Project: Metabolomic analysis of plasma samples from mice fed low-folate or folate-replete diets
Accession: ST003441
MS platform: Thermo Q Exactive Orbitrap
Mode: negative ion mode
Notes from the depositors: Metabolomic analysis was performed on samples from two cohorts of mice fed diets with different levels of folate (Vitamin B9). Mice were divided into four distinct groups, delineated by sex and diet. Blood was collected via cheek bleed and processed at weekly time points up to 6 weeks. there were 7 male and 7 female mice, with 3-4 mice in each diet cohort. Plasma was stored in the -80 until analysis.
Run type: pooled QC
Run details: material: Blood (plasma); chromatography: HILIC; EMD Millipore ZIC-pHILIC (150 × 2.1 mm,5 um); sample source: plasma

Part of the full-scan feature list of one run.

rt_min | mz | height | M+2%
18.78 | 125.900 | 7.8e4 | -
18.80 | 114.936 | 4.8e4 | -
18.80 | 466.805 | 2.3e4 | -
18.80 | 410.825 | 2.3e4 | -
18.84 | 262.904 | 2.5e4 | -
18.84 | 288.896 | 2.2e4 | -
18.92 | 121.030 | 2.2e5 | -
18.96 | 344.853 | 2.7e4 | -
18.98 | 278.882 | 2.4e4 | -
19.02 | 115.077 | 1.6e5 | -
19.02 | 114.936 | 5.1e4 | -
19.06 | 160.910 | 3.7e4 | -
19.08 | 80.965 | 2.5e5 | -
19.08 | 125.900 | 6.6e4 | -
19.08 | 158.909 | 3.8e4 | -
19.13 | 121.030 | 2.2e5 | -
19.31 | 121.030 | 2.3e5 | -
19.41 | 139.007 | 1.7e5 | -
19.45 | 80.965 | 2.4e5 | -
19.53 | 121.030 | 2.3e5 | -
19.55 | 128.997 | 1.8e5 | -
19.63 | 115.077 | 1.7e5 | -
19.73 | 121.030 | 2.1e5 | -
19.75 | 116.929 | 1.5e5 | -
19.81 | 121.030 | 2.1e5 | -
19.83 | 80.965 | 2.4e5 | -
19.96 | 80.965 | 2.5e5 | -
